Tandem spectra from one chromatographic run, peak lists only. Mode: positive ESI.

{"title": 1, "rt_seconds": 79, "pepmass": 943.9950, "ions": [[944.0034, 100], [367.8968, 35], [235.1019, 34], [666.8293, 30], [316.7862, 19], [798.9335, 17], [219.1016, 15], [687.2702, 15], [645.9067, 14], [565.9712, 14], [524.8481, 13], [857.0493, 12]]}

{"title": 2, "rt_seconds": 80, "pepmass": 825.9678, "ions": [[245.8880, 100], [337.8949, 68], [358.8967, 65], [357.8883, 64], [669.9053, 62], [651.9086, 61], [812.8069, 59], [775.0323, 55], [247.8907, 52], [436.9620, 52], [262.9969, 49], [416.9270, 49], [579.9433, 49], [673.9641, 47], [237.9445, 46], [694.9833, 46], [266.8898, 45], [363.9731, 45], [696.9546, 45], [598.9664, 44], [543.9891, 42], [753.9077, 41], [581.9413, 39], [657.9835, 39], [693.9492, 39], [405.0066, 36], [822.0491, 36], [471.9254, 35]]}

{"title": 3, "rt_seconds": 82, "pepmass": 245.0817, "ions": [[203.0293, 100], [172.1119, 27], [120.0829, 20], [185.0300, 19], [199.0067, 19], [240.9955, 15], [192.0199, 14], [239.8816, 14], [203.0659, 4]]}

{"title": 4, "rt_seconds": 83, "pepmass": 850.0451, "ions": [[808.0018, 100], [850.0445, 31], [809.0145, 18], [810.0115, 9], [319.9234, 7], [359.9422, 6], [675.9724, 6], [563.9784, 6], [248.9262, 5], [257.9450, 5], [245.9433, 5], [253.9343, 5], [328.9648, 5], [693.9642, 5], [598.3824, 4], [440.8020, 4], [523.9396, 4], [655.9962, 4], [695.9968, 4], [480.0253, 4], [246.9218, 4], [391.9552, 4], [431.8432, 4], [229.9307, 4], [390.0049, 4], [234.9580, 3], [268.0043, 3], [340.9152, 3]]}

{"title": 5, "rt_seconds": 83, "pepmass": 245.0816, "ions": [[203.0340, 100], [172.1077, 16], [204.0273, 10]]}

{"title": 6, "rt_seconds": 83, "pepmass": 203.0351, "ions": [[185.1176, 100], [145.0927, 38], [186.9849, 36], [129.0923, 25]]}

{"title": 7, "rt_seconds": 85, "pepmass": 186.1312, "ions": [[163.1157, 100], [186.1336, 49], [181.1179, 42], [164.1140, 30], [145.1037, 27], [161.0932, 24], [168.8563, 3]]}

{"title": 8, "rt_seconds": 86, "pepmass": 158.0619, "ions": [[158.0591, 100], [125.0023, 28], [78.9951, 21], [106.9907, 19], [112.0782, 18]]}

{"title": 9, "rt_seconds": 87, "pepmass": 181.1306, "ions": [[159.9669, 100], [122.0534, 82], [153.1416, 50]]}

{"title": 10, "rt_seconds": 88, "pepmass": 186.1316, "ions": [[163.1173, 100], [186.1309, 63], [181.1295, 31], [145.1011, 24], [97.9615, 19], [181.9529, 17], [128.9575, 13], [171.1236, 13], [163.0926, 12], [142.9966, 12], [181.0673, 11], [160.9792, 11], [182.1212, 9], [102.0958, 8], [167.1125, 4]]}

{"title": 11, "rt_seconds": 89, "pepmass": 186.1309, "ions": [[163.1150, 100], [181.1239, 92], [186.1286, 88], [125.0659, 22], [154.0665, 21], [164.1199, 21], [129.0514, 19], [128.1011, 18], [99.0428, 16], [127.0919, 16], [94.9982, 14], [145.1004, 14], [182.1260, 14], [181.9566, 13], [163.9458, 6]]}

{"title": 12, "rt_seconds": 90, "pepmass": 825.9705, "ions": [[825.9619, 100], [581.9315, 34], [293.9188, 27], [247.8567, 24], [790.0085, 22], [266.8699, 20], [427.9067, 20], [651.9235, 20], [233.1288, 19], [800.7715, 19], [320.9008, 18], [467.8734, 17], [329.1875, 15], [408.8398, 15], [783.9463, 14], [784.9166, 14], [318.6952, 13], [436.0328, 12], [768.7084, 12], [335.9103, 11], [402.7946, 10], [353.9083, 10], [823.0101, 10], [358.8997, 9], [694.3619, 9], [693.9537, 8], [318.2463, 5]]}

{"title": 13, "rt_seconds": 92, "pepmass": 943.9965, "ions": [[943.9979, 100], [247.8618, 14], [363.0167, 12], [477.9160, 12], [563.1390, 12], [647.8425, 11], [341.9430, 11], [449.0655, 10], [459.9058, 10], [913.0344, 10], [894.7845, 8], [710.9287, 7], [621.6440, 5], [730.1191, 5]]}

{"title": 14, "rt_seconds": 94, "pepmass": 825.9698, "ions": [[825.9781, 100], [822.0060, 38], [581.9562, 33], [561.9296, 32], [341.9364, 28], [711.9890, 23], [171.9475, 19], [315.9066, 19], [229.9250, 19], [581.9938, 18], [509.9212, 18], [823.0082, 18], [422.9566, 17], [783.9015, 17], [262.8938, 17], [274.8825, 17], [336.9201, 17], [263.8834, 16], [232.9241, 14], [563.9410, 14], [339.9512, 14], [619.2264, 14], [335.8878, 14], [245.8937, 13], [253.9617, 12], [539.8911, 12], [563.8983, 12], [627.1207, 12]]}

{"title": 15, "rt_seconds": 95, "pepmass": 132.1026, "ions": [[132.1043, 100], [86.0948, 34], [86.0575, 19], [84.9564, 12]]}

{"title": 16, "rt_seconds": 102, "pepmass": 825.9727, "ions": [[559.9217, 100], [355.9108, 68], [461.0246, 66], [823.0129, 61], [388.9473, 58], [365.9650, 56], [471.9363, 56], [588.9071, 54], [691.9995, 53], [359.9356, 50], [783.9218, 47], [245.8962, 46], [322.9458, 46], [822.0182, 46], [337.8945, 43], [712.9559, 43], [209.1090, 42], [449.9190, 42], [597.7574, 42], [819.0322, 42], [262.8952, 41], [176.0645, 40], [486.9406, 40], [670.7889, 40], [785.8790, 39], [469.8199, 38], [492.8057, 38], [673.9034, 38]]}

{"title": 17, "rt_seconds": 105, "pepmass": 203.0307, "ions": [[203.0331, 100], [186.0289, 14], [183.0203, 10]]}

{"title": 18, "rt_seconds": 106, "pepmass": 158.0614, "ions": [[158.0609, 100], [148.0198, 13], [125.0047, 9], [98.0732, 8], [106.9883, 6], [140.1089, 5]]}

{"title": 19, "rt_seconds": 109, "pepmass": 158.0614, "ions": [[158.0578, 100], [123.0847, 21], [124.9979, 21], [153.9513, 18]]}

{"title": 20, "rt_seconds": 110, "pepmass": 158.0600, "ions": [[158.0628, 100], [105.0237, 11], [125.0032, 11], [153.9590, 10], [135.9613, 6]]}

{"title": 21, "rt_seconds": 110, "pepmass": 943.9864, "ions": [[387.2045, 100], [610.7795, 98], [659.4045, 92], [227.1153, 88], [864.7172, 86], [902.0156, 82], [891.6174, 71], [176.0660, 69], [314.8296, 69], [540.9637, 69], [337.0453, 67], [663.6307, 65], [431.7082, 57], [710.7557, 55], [680.6918, 37], [897.9653, 37], [935.5176, 35], [828.6000, 33]]}

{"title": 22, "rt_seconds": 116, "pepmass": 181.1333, "ions": [[181.1296, 100], [153.1392, 29], [131.9751, 23], [89.0470, 20], [165.1143, 16], [159.9702, 13]]}

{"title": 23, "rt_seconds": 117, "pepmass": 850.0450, "ions": [[808.0024, 100], [850.0427, 30], [809.0027, 13], [675.9834, 11], [228.9117, 10], [523.0251, 6], [235.1297, 6], [359.9492, 6], [429.9606, 6], [258.9624, 5], [319.9346, 5], [635.9493, 5], [404.8380, 5], [243.9148, 5], [321.9358, 5], [807.8999, 5], [586.9636, 4], [583.9766, 4], [500.9848, 4], [847.9500, 4], [337.9576, 4], [327.9272, 4], [349.9744, 4], [794.5429, 4], [244.9282, 4], [846.9483, 4], [227.0028, 4], [235.9708, 4]]}

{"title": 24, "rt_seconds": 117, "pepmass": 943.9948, "ions": [[943.9964, 100], [237.1135, 25], [395.1209, 18], [248.9194, 18], [874.5446, 16], [124.0165, 16], [193.0823, 16], [647.7681, 16], [578.9136, 15], [875.7238, 15], [536.7675, 14], [390.9920, 13], [690.7431, 13], [872.0264, 13], [800.3190, 12], [821.9373, 11], [442.8632, 10], [552.8597, 10], [490.7065, 6], [319.9707, 4]]}

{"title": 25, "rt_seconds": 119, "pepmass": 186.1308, "ions": [[186.1322, 100], [163.1120, 72], [95.0523, 20], [164.1116, 18], [93.0691, 17], [181.1303, 15], [161.9708, 14], [84.9597, 10], [128.1019, 10], [121.0702, 9], [163.0887, 9], [167.1441, 9], [182.1236, 5]]}

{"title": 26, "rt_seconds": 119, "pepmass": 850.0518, "ions": [[807.9966, 100], [809.0045, 25], [228.9104, 15], [675.9867, 15], [675.9540, 13], [676.9829, 13], [431.9525, 12], [248.9159, 9], [655.9606, 8], [697.0042, 8], [543.9600, 7], [299.9262, 7], [237.9593, 7], [319.9179, 7], [677.9709, 7], [269.9323, 6], [814.2095, 6], [175.9917, 6], [276.9565, 6], [452.9574, 6], [655.9285, 6], [545.9827, 6], [232.9231, 6], [805.7603, 5], [332.9824, 5], [544.9597, 5], [522.9903, 5], [563.8023, 5]]}

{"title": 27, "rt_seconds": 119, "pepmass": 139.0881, "ions": [[109.0736, 100], [121.0737, 80], [120.0309, 58]]}

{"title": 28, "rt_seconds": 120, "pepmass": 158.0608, "ions": [[158.0621, 100], [125.0080, 12], [97.0054, 12], [146.9627, 11], [130.0901, 10], [130.0130, 8], [111.1151, 7], [130.0538, 4]]}

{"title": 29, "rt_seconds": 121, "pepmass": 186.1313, "ions": [[163.1141, 100], [181.1260, 53], [186.1292, 47], [117.0747, 20], [163.0004, 19], [164.1179, 18], [77.0023, 16], [181.0658, 10]]}

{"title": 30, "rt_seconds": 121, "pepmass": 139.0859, "ions": [[139.0829, 100], [121.0844, 12], [96.0604, 3]]}

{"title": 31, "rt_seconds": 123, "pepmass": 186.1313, "ions": [[186.1327, 100], [163.1179, 93], [181.1165, 51], [164.1261, 22], [107.0539, 19], [127.0837, 18], [142.0932, 14], [181.0253, 13], [126.0498, 12], [167.0895, 11], [181.1417, 6]]}

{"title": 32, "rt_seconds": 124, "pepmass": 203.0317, "ions": [[184.0875, 100], [203.0303, 79], [115.0195, 78], [121.8578, 56], [169.0860, 33]]}

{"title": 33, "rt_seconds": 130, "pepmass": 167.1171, "ions": [[167.1199, 100], [162.0083, 39], [139.1165, 13], [125.9896, 11], [102.9703, 10], [143.9996, 9]]}

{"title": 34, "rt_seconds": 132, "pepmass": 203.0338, "ions": [[175.0365, 100], [144.0036, 77], [141.0666, 50], [169.0866, 33]]}

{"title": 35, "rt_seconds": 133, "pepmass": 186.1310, "ions": [[163.1159, 100], [186.1329, 47], [181.1256, 38], [167.1100, 22], [163.0942, 20], [161.9517, 15], [164.1250, 13], [107.0522, 13], [145.1073, 13], [162.0114, 12], [131.9769, 12], [95.0042, 11], [181.0053, 10], [140.9408, 9], [127.1617, 3]]}

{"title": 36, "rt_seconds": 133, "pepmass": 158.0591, "ions": [[158.0603, 100], [125.0020, 22], [153.9516, 8]]}

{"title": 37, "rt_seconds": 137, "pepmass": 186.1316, "ions": [[186.1352, 100], [163.1153, 96], [127.0941, 44], [181.1235, 42], [125.1002, 22], [145.0937, 21], [78.9514, 21], [164.1149, 16]]}

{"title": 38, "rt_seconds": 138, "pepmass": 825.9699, "ions": [[825.9672, 100], [259.9527, 25], [249.1469, 24], [713.9955, 22], [153.0276, 22], [418.8369, 21], [545.9801, 18], [579.9310, 18], [607.1306, 18], [233.0907, 16], [390.9890, 16], [532.1724, 16], [783.0339, 16], [250.8940, 15], [429.9306, 15], [619.1674, 15], [659.1920, 14], [688.7092, 14], [694.2433, 14], [175.1408, 14], [469.9009, 14], [262.8853, 13], [362.7472, 13], [439.2173, 13], [693.9561, 13], [472.8954, 13], [512.9266, 13], [557.7763, 13]]}

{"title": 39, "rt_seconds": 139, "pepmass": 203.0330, "ions": [[185.0932, 100], [113.1312, 93], [203.0365, 88], [89.0443, 75]]}

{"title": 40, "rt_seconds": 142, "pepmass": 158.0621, "ions": [[158.0597, 100], [130.0582, 18], [117.0916, 15], [117.0544, 13], [148.0170, 13], [116.9803, 12], [97.1008, 12]]}

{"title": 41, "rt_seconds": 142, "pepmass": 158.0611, "ions": [[158.0616, 100], [128.9523, 22], [125.0008, 10], [86.0974, 9]]}

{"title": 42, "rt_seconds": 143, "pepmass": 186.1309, "ions": [[186.1309, 100], [163.1166, 93], [145.1048, 54], [181.1280, 45], [163.0843, 42], [164.1171, 17], [146.1090, 15], [181.0907, 15], [170.0505, 15], [97.9910, 14], [121.0711, 12], [181.0648, 12], [163.1402, 10], [127.0924, 8], [162.0059, 6]]}

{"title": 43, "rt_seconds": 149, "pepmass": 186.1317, "ions": [[163.1155, 100], [182.1315, 27], [181.1053, 21], [181.0840, 17], [181.1275, 16], [93.0290, 16], [104.0141, 15], [163.0101, 13], [128.0805, 13], [167.0679, 12], [93.0674, 12], [164.1228, 12], [145.0993, 9]]}

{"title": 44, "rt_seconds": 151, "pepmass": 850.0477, "ions": [[808.0048, 100], [808.9792, 13], [675.9845, 12], [807.9261, 9], [256.9709, 6], [297.9291, 6], [248.8696, 6], [807.8815, 6], [339.9321, 5], [227.9247, 5], [635.9698, 5], [236.9578, 5], [320.9126, 5], [563.9103, 5], [572.0488, 5], [299.8723, 5], [807.8051, 5], [175.9543, 4], [175.9947, 4], [317.8740, 4], [655.8071, 4], [411.9428, 4], [452.9065, 4], [215.0855, 4], [807.3408, 4], [276.9749, 4], [437.8908, 4], [636.9948, 4]]}

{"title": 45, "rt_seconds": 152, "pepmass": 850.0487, "ions": [[808.0059, 100], [850.0482, 31], [808.9957, 18], [675.9525, 11], [319.9389, 8], [543.9563, 7], [340.9354, 6], [429.9536, 6], [256.9407, 6], [238.9386, 6], [227.9244, 5], [847.9097, 5], [655.9705, 5], [598.2509, 5], [299.9326, 5], [339.9366, 5], [245.9172, 5], [349.9898, 5], [451.9302, 4], [563.9551, 4], [210.9117, 4], [230.9336, 4], [348.9690, 4], [293.1604, 4], [473.0255, 4], [237.9389, 4], [552.0028, 4], [564.0128, 4]]}

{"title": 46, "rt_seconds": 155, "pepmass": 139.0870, "ions": [[139.0892, 100], [120.0480, 24], [110.0461, 13], [94.0640, 13], [109.1426, 3]]}

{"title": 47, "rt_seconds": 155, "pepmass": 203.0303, "ions": [[180.0178, 100], [106.0485, 78], [179.0492, 78], [200.0485, 35], [186.0573, 30], [105.1412, 26]]}

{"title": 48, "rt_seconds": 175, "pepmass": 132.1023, "ions": [[132.1023, 100], [86.0978, 20]]}

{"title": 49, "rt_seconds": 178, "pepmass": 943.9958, "ions": [[943.9957, 100], [378.9369, 13], [712.9102, 13], [521.9207, 11], [554.9882, 11], [209.0868, 11], [365.9759, 11], [627.3447, 10], [523.9816, 10], [585.6981, 10], [884.9498, 10], [697.0123, 9], [415.9417, 8], [691.9773, 8], [679.1000, 7], [631.8593, 6], [697.2439, 4]]}

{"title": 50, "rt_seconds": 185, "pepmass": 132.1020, "ions": [[132.1025, 100], [86.0992, 20]]}

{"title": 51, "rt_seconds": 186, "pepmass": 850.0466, "ions": [[808.0026, 100], [850.0446, 42], [807.9333, 28], [809.0046, 19], [675.9903, 15], [248.9220, 13], [319.9312, 12], [451.9303, 12], [249.9064, 10], [97.0358, 9], [807.8619, 9], [230.9218, 9], [237.9553, 8], [543.9427, 8], [268.9205, 8], [318.9155, 7], [471.9553, 7], [807.8232, 7], [481.9813, 7], [472.9508, 6], [409.9591, 6], [532.8726, 6], [524.9404, 6], [655.9239, 6], [552.0210, 6], [212.0026, 5], [339.9493, 5], [479.0711, 5]]}

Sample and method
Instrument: maXis
Study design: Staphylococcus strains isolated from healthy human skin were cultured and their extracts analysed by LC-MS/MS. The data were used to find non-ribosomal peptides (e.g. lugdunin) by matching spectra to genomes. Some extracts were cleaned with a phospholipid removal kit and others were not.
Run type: blank
Title: Staphylococcus healthy skin isolates
